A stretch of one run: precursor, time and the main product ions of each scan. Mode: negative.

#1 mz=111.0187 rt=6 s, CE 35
60.0417 0.21;
67.8905 0.34;
68.0312 0.26;
79.0230 0.26;
98.1221 0.26;
111.0184 1.00

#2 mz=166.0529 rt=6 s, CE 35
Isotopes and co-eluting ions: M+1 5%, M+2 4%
79.9558 0.37;
80.9636 0.03;
166.0530 1.00

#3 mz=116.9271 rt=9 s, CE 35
73.0282 0.02;
99.9243 0.23;
116.9270 1.00

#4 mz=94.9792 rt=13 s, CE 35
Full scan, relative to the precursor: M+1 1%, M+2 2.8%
76.9686 1.00;
94.9791 0.84

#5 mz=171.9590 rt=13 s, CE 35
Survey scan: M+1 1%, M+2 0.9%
65.9946 1.00;
105.1807 0.31

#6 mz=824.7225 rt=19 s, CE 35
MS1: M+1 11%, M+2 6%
66.0772 0.15;
90.9611 0.14;
97.0962 0.14;
169.1633 0.13;
397.7850 0.15;
506.8311 0.40;
518.6584 0.16;
612.7924 1.00

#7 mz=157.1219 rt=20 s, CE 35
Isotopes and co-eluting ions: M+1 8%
73.9685 0.02;
87.0074 0.04;
91.9675 0.02;
113.0593 0.11;
130.0397 0.03;
157.1221 1.00

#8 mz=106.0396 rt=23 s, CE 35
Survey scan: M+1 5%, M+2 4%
64.0178 0.09;
65.0130 0.12;
76.1035 0.04;
106.0396 1.00

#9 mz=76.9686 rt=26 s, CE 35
59.9660 0.01;
76.9686 1.00

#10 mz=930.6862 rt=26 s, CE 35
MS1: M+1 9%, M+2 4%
95.9062 0.36;
159.8483 0.37;
229.0165 0.38;
242.9596 0.38;
244.9359 0.44;
454.2097 0.43;
482.2470 0.50;
520.5284 0.42;
541.8217 0.38;
571.9305 0.42;
612.7945 0.81;
718.7606 1.00;
868.4189 0.37

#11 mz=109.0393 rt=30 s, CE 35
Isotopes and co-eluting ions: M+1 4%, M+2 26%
53.6718 0.75;
56.3837 0.91;
62.9281 0.78;
64.2914 0.77;
66.3657 0.88;
100.9246 1.00

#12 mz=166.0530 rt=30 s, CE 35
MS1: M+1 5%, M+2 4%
79.9559 0.39;
80.9637 0.03;
166.0530 1.00

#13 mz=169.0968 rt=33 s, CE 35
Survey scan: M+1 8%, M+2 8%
56.0627 0.02;
71.0125 0.07;
125.0959 0.04;
128.8709 0.02;
169.0969 1.00

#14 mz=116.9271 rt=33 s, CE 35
60.9916 0.01;
73.0281 0.08;
78.8840 0.01;
79.0248 0.01;
99.9243 0.24;
100.9240 0.01;
116.9270 1.00

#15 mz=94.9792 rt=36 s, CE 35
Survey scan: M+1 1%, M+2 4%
76.9686 1.00;
94.9792 0.87

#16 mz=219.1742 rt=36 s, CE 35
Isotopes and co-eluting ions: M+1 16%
116.8566 0.01;
166.0213 0.01;
219.1744 1.00

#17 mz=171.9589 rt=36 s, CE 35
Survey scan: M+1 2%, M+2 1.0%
65.9946 1.00;
88.1146 0.47;
103.1218 0.49

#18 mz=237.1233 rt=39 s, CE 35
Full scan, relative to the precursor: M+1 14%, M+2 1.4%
88.9938 0.02;
193.1331 0.15;
211.0063 0.02;
237.1236 1.00

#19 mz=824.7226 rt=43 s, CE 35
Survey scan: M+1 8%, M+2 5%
69.9394 0.19;
73.0610 0.25;
83.9061 0.21;
156.9233 0.23;
264.2592 0.22;
506.8313 0.42;
588.4664 0.29;
612.7936 1.00

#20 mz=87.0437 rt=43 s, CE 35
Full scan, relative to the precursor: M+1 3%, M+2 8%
66.5620 0.05;
67.2683 0.04;
67.9743 0.04;
71.6560 0.04;
87.0437 1.00

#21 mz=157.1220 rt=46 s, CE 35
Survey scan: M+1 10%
71.0515 0.02;
80.9006 0.02;
95.0487 0.02;
113.0594 0.12;
113.0954 0.02;
157.1220 1.00

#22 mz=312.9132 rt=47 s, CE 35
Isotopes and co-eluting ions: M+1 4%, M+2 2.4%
59.0232 0.09;
61.0744 0.09;
78.9832 0.09;
167.0564 0.20;
179.9062 0.12;
183.8857 0.12;
188.9380 1.00;
206.9489 0.51;
208.1930 0.11

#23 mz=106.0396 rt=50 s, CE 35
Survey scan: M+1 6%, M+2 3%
51.6244 0.03;
51.6669 0.02;
53.8186 0.03;
64.0178 0.07;
65.0131 0.12;
86.3451 0.03;
91.1836 0.08;
106.0396 1.00

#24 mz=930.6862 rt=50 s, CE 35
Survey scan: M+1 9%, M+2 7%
69.0570 0.37;
81.1038 0.43;
97.0974 0.41;
108.8803 0.45;
132.9293 0.45;
138.0834 0.43;
177.1548 0.47;
337.2215 0.48;
699.5684 0.47;
699.7012 0.57;
718.7534 1.00

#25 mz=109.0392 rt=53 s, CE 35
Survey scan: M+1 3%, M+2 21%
52.3076 1.00;
55.3587 0.91;
57.4523 0.90;
64.1269 0.93;
64.6870 0.83;
69.9478 0.88;
106.3269 0.94

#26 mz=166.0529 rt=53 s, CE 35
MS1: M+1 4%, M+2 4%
79.9559 0.37;
80.9636 0.03;
166.0530 1.00

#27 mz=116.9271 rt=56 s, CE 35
57.9131 0.01;
60.9916 0.03;
73.0281 0.10;
80.0652 0.01;
99.9243 0.20;
116.9270 1.00

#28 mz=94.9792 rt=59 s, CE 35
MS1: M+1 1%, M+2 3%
76.9686 1.00;
94.9792 0.88

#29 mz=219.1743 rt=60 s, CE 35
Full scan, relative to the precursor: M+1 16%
61.9959 0.01;
219.1744 1.00

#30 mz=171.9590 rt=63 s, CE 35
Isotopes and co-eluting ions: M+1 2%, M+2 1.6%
65.9947 1.00;
145.8808 0.66;
147.8279 0.64;
149.0742 0.73

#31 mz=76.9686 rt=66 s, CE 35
59.9659 0.01;
76.9686 1.00

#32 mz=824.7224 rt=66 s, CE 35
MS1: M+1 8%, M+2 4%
90.1204 0.23;
104.0483 0.23;
506.8282 0.90;
548.2955 0.31;
612.7942 1.00;
636.2332 0.30;
685.4567 0.31

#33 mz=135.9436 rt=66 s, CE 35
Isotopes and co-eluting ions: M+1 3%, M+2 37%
109.9405 1.00;
135.9436 0.64

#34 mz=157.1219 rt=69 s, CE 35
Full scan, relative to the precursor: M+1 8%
54.0112 0.02;
113.0594 0.17;
139.1709 0.03;
157.1221 1.00

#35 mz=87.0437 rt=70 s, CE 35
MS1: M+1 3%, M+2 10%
60.0687 0.04;
82.8913 0.05;
87.0437 1.00

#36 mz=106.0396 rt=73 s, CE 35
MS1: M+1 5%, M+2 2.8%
53.0177 0.03;
64.0178 0.09;
65.0130 0.11;
106.0396 1.00

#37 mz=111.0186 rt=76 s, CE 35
55.3687 0.24;
59.5600 0.23;
70.1964 0.26;
72.8731 0.25;
106.1531 0.33;
111.0186 1.00

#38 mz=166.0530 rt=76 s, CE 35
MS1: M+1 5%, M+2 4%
79.9559 0.38;
80.9637 0.03;
166.0530 1.00

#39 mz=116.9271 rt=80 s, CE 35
60.9918 0.02;
73.0281 0.09;
80.9858 0.01;
99.9244 0.19;
116.9270 1.00

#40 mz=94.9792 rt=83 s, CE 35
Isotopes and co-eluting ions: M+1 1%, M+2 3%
76.9686 1.00;
94.9792 0.87

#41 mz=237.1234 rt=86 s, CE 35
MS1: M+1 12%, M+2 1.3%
73.9898 0.02;
165.8637 0.02;
176.2014 0.02;
193.1337 0.16;
194.0660 0.02;
237.1237 1.00

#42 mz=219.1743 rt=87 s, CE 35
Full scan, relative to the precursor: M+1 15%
88.0802 0.01;
219.1745 1.00

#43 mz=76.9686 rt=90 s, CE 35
75.9608 0.08;
76.9686 1.00

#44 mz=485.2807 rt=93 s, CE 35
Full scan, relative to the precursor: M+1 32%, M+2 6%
53.9185 0.01;
53.9214 0.05;
469.2491 0.01;
485.2810 1.00

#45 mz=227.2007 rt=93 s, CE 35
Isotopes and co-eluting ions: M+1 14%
227.1541 0.01;
227.2007 1.00;
227.2471 0.01

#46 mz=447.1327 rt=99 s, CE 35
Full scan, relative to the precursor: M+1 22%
78.9577 0.05;
148.9994 0.03;
179.0100 0.01;
225.0071 0.01;
347.0802 0.01;
417.1237 0.01;
447.1327 1.00

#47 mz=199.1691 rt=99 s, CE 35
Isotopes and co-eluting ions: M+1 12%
199.0059 0.01;
199.1315 0.01;
199.1368 0.01;
199.1691 1.00

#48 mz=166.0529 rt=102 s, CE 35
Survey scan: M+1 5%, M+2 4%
79.9559 0.40;
80.9637 0.03;
166.0530 1.00

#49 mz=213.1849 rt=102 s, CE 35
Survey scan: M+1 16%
59.0125 0.12;
96.0625 0.02;
133.0642 0.07;
169.1220 0.17;
169.1580 0.03;
190.9745 0.02;
195.1373 0.02;
213.1847 1.00

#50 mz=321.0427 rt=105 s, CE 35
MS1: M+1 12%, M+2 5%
58.0283 0.06;
72.0096 0.02;
79.9560 0.39;
80.9639 0.19;
93.0332 0.03;
119.0413 0.04;
119.0487 0.17;
120.0524 0.11;
121.0281 0.44;
122.0315 0.32;
135.0438 0.12;
136.0468 0.12;
210.8279 0.03;
241.0860 0.03;
242.0897 1.00;
242.1149 0.04;
269.9112 0.03;
278.2467 0.05

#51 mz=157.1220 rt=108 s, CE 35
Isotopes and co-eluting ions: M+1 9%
50.0674 0.01;
61.9555 0.01;
74.0998 0.01;
75.9861 0.01;
94.1166 0.01;
113.0596 0.02;
115.0288 0.01;
157.1221 1.00

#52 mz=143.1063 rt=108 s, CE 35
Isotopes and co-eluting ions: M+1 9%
52.9672 0.01;
78.0463 0.01;
92.8882 0.01;
99.0436 0.02;
143.1063 1.00

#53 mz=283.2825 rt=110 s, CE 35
58.0284 1.00;
59.0318 0.22;
60.0324 0.24;
127.9864 0.30;
145.1268 0.31;
148.0581 0.29;
221.1899 0.77;
248.8356 0.33

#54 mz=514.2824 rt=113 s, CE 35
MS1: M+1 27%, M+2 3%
57.1439 0.05;
65.9812 0.01;
91.1851 0.01;
109.9206 0.01;
514.2826 1.00

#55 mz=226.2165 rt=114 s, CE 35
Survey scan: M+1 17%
56.0234 0.02;
58.0285 0.05;
137.1170 0.02;
160.9525 0.02;
182.1539 0.12;
198.1847 0.03;
208.1689 0.04;
209.1533 0.03;
226.2167 1.00

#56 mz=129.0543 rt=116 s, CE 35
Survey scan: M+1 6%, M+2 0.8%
58.9925 0.21;
68.9909 0.03;
68.9942 0.22;
72.9587 0.03;
85.0276 0.05;
88.9843 0.04;
101.0597 0.08;
129.0542 1.00

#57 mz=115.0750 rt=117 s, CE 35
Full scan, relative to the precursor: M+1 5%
62.9597 0.01;
71.0123 0.02;
71.0488 0.01;
115.0750 1.00

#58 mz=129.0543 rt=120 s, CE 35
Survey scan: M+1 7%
69.0332 0.02;
85.0645 1.00;
113.0592 0.03

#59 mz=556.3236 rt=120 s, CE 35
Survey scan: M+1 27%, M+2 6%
78.9576 0.35;
96.9681 0.06;
110.9838 0.04;
111.9553 0.06;
122.9838 0.02;
124.9995 0.27;
136.9993 0.03;
151.0149 0.03;
152.9944 0.66;
163.0150 0.04;
171.0048 0.03;
179.0102 0.04;
180.0179 0.10;
238.0838 0.02;
255.2322 1.00;
363.2289 0.02;
409.2346 0.08;
419.2552 0.02;
435.2501 0.03;
464.2754 0.05

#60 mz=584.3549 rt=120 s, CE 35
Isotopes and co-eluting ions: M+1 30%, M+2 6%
78.9576 0.40;
96.9680 0.06;
110.9837 0.03;
111.9551 0.06;
124.9996 0.23;
136.9994 0.02;
151.0150 0.03;
152.9944 0.64;
163.0149 0.04;
167.0097 0.03;
171.0048 0.02;
179.0100 0.05;
180.0179 0.11;
212.0077 0.02;
238.0844 0.04;
283.2633 1.00;
437.2671 0.06;
447.2868 0.03;
463.2817 0.03;
492.3093 0.04

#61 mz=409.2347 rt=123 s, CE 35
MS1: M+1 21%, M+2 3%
78.9576 0.31;
96.9683 0.03;
152.9944 1.00;
171.0053 0.02;
255.2320 0.03

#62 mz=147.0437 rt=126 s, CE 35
61.9869 1.00;
72.9919 0.21;
74.8929 0.23;
85.0280 0.52;
87.0073 0.36

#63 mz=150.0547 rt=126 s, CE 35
120.0442 0.27;
122.0357 0.31;
137.0185 0.16;
137.0466 1.00

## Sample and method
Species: Mus musculus
Instrument: Thermo Q Exactive Orbitrap
Method: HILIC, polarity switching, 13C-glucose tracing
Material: placenta
Genotype: wild type
Run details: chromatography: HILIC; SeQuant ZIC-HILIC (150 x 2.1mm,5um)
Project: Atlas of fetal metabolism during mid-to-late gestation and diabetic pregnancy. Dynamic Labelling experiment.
